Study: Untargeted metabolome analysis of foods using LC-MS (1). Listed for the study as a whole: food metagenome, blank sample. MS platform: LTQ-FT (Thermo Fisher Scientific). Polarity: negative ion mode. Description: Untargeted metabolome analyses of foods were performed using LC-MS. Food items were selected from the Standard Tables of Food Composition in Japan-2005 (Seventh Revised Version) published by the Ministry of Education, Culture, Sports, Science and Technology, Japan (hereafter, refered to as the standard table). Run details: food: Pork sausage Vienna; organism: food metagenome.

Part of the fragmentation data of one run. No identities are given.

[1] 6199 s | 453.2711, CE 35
407.333(1000)

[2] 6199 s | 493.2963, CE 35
245.176(1000)
247.128(943)
339.251(213)
356.275(83)
357.260(284)
383.447(65)
449.265(123)
455.262(70)
457.240(111)
475.307(230)

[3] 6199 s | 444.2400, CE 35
354.237(149)
385.277(173)
387.411(938)
388.312(183)
407.421(1000)
408.441(433)
409.368(598)
410.402(272)
425.183(317)
426.268(491)

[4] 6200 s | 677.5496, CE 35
396.216(328)
615.799(305)
617.128(283)
618.449(350)
631.624(620)
633.547(275)
634.493(714)
659.589(887)
660.484(1000)
661.688(780)

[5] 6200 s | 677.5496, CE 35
488.505(366)
582.181(379)
605.350(418)
625.669(376)
632.936(436)
635.696(492)
643.212(1000)
643.891(654)
660.504(372)
661.503(751)

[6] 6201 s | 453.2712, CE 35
407.324(1000)

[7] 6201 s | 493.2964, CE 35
245.191(925)
247.157(1000)
339.229(154)
357.226(368)
382.412(56)
383.423(80)
449.372(68)
455.056(60)
457.245(104)
475.423(139)

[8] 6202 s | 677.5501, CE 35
488.189(220)
598.518(215)
604.941(170)
611.590(159)
618.214(314)
625.569(174)
632.802(159)
641.539(167)
643.347(331)
661.438(1000)

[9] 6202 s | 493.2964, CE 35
245.144(862)
246.177(376)
247.118(1000)
248.215(332)
357.228(315)
358.332(247)
456.322(238)
458.093(167)
476.395(159)
477.366(116)

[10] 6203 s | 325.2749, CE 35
182.987(428)
184.063(65)
197.064(73)
253.169(242)
254.147(119)
267.240(57)
279.303(67)
281.341(330)
289.157(57)
307.241(1000)

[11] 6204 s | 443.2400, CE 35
353.331(382)
387.325(1000)
389.299(280)
392.219(355)
399.364(368)
406.467(262)
407.348(918)
409.346(433)
424.325(605)
425.272(531)

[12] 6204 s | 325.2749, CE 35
183.015(314)
197.051(81)
253.296(509)
279.223(79)
281.214(440)
282.296(96)
289.281(51)
297.224(51)
307.316(1000)
309.304(129)

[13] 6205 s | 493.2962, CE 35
245.154(780)
246.184(234)
247.151(1000)
248.218(282)
357.252(343)
358.258(368)
450.441(88)
456.240(245)
458.181(118)
476.386(153)

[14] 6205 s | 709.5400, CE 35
387.470(1000)
425.367(49)
563.654(46)
624.145(64)
653.653(68)
655.214(137)
663.643(50)
665.478(99)
673.488(59)
691.674(96)

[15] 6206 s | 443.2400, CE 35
339.367(83)
353.342(400)
371.443(101)
387.426(562)
397.062(81)
405.283(105)
407.457(1000)
409.405(155)
424.651(99)
425.442(345)

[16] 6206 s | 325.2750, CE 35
163.010(41)
182.986(341)
184.177(55)
196.904(48)
198.118(40)
253.292(366)
281.281(439)
282.282(45)
307.319(1000)
309.278(42)

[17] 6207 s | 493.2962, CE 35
245.188(715)
246.219(266)
247.144(1000)
248.234(224)
357.254(839)
358.212(425)
456.185(255)
458.230(163)
475.383(211)
476.433(98)

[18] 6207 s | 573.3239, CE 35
519.456(1000)
520.541(507)

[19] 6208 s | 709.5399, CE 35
387.419(1000)
589.996(49)
649.089(47)
653.447(140)
655.294(283)
662.905(60)
673.475(64)
690.610(130)
691.539(74)
692.278(47)

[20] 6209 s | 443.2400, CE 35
335.306(131)
337.285(247)
353.372(327)
387.442(800)
390.451(161)
391.274(396)
392.418(163)
399.449(392)
407.281(1000)
425.442(751)

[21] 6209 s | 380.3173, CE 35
116.036(1000)
318.351(51)
361.322(58)
362.347(72)

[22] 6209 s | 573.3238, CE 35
519.434(1000)
520.419(531)

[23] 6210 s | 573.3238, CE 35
519.414(653)
520.488(1000)
521.541(526)
539.394(47)
557.404(43)

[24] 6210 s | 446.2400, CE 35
378.286(238)
385.924(235)
389.326(315)
401.292(1000)
402.284(207)
408.356(213)
410.291(375)
427.383(519)
428.382(509)
431.420(368)

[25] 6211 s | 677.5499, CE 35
475.541(154)
575.652(190)
615.580(199)
619.379(322)
623.467(490)
631.597(364)
633.543(721)
641.484(794)
659.362(1000)
660.324(214)

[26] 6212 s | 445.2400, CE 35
233.071(144)
257.186(234)
383.341(153)
401.401(970)
407.305(1000)
408.300(737)
409.363(236)
426.388(250)
427.232(797)
430.175(251)

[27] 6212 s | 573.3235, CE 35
519.397(1000)

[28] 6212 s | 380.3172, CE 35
115.997(1000)
336.378(577)

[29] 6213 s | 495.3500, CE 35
248.063(201)
357.675(281)
358.333(562)
359.296(828)
437.440(209)
457.224(491)
459.237(377)
477.224(1000)
478.207(172)
479.295(282)

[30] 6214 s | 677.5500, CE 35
394.986(450)
525.332(421)
605.875(190)
609.444(346)
615.672(1000)
619.276(192)
631.097(654)
633.565(194)
641.303(467)
659.638(841)
